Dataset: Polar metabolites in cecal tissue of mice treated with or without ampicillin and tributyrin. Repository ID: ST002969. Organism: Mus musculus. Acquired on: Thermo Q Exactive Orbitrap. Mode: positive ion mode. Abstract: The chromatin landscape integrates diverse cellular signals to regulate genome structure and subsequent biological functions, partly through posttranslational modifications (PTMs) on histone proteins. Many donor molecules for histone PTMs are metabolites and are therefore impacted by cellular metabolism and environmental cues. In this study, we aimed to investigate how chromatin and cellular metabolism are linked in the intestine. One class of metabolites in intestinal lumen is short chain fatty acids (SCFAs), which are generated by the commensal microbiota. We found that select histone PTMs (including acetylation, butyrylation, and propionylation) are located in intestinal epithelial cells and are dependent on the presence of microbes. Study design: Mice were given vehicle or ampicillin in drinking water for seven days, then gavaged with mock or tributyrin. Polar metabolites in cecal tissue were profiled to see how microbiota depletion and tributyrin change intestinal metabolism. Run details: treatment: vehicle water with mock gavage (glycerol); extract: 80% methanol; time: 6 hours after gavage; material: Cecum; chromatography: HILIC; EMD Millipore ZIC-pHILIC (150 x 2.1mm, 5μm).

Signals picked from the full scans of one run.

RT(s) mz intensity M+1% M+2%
157 344.243 1.6e5 23 -
157 291.195 1.4e5 - -
157 190.144 1.3e5 - -
157 143.107 1.3e5 - -
157 128.107 1.2e5 - -
157 314.217 1.2e5 - -
157 337.237 1.1e5 - -
157 356.279 1.0e5 - -
157 241.143 7.4e4 - -
157 407.264 7.3e4 - -
157 217.143 7.3e4 - -
157 200.128 7.0e4 - -
157 214.144 6.9e4 - -
157 134.081 6.6e4 - -
157 257.175 6.5e4 - -
157 190.107 6.2e4 - -
157 314.181 6.0e4 - -
157 674.438 4.5e5 56 -
157 789.548 4.4e5 - -
157 809.651 4.2e5 - -
157 590.381 2.6e5 - -
157 646.407 2.5e5 - -
157 688.454 2.3e5 - -
157 469.331 1.9e5 - -
157 716.609 1.5e5 - -
157 844.531 1.5e5 - -
157 444.384 1.0e5 - -
158 100.112 3.8e5 - -
158 274.274 2.8e5 18 -
158 260.132 2.5e5 - -
158 130.159 2.4e5 - -
158 309.206 2.4e5 21 -
158 253.165 2.1e5 - -
158 327.201 1.8e5 - -
158 269.211 1.6e5 - -
158 141.091 1.4e5 - -
158 102.128 1.1e5 - -
158 270.191 1.1e5 - -
158 128.071 8.9e4 - -
158 369.384 8.7e4 - -
158 257.222 8.3e4 - -
158 385.379 5.7e4 - -
159 636.423 6.2e5 53 -
159 757.619 5.0e5 - -
159 664.454 4.5e5 39 27
159 648.423 3.0e5 - -
159 637.305 2.9e5 - -
159 846.547 2.7e5 - -
159 742.635 2.2e5 - -
159 660.423 2.1e5 - -
159 828.540 1.9e5 - -
159 592.396 1.8e5 - -
159 455.352 1.8e5 - -
159 441.336 1.7e5 - -
159 466.352 1.6e5 - -
159 820.583 1.6e5 - -
159 449.326 1.5e5 - -
160 158.118 1.6e5 - -
160 276.196 9.7e4 - -
160 160.097 8.7e4 - -
160 243.159 7.9e4 - -
160 408.241 7.4e4 - -
160 225.148 7.2e4 - -
160 244.100 5.9e4 - -
160 379.269 5.5e4 - -
161 733.609 3.4e5 - -
161 774.538 3.0e5 - -
161 506.317 2.2e5 - -
161 606.374 1.5e5 - -
161 504.405 1.3e5 - -
162 219.113 4.7e5 16 -
162 290.269 4.1e5 18 -
162 239.139 3.3e5 - -
162 313.237 3.0e5 20 -
162 319.190 3.0e5 21 -
162 209.138 2.4e5 - -
162 276.139 1.8e5 - -
162 305.211 1.4e5 - -
162 258.279 1.4e5 - -
162 321.170 1.3e5 - -
162 287.222 1.2e5 - -
162 202.086 1.1e5 - -
162 180.069 1.1e5 - -
162 237.148 9.9e4 - -
162 270.155 9.3e4 - -
162 235.117 9.1e4 - -
162 223.096 6.9e4 - -
162 189.123 5.7e4 - -
162 337.201 5.5e4 - -
162 482.420 5.3e5 42 -
162 717.590 4.7e5 - -
162 638.438 2.0e5 - -
162 550.343 1.7e5 - -
162 466.389 1.5e5 - -
162 770.502 9.4e4 - -
164 185.128 5.6e5 9 -
164 186.112 5.3e5 8 -
164 199.108 3.4e5 - -
164 253.155 2.4e5 - -
164 148.076 2.4e5 - -
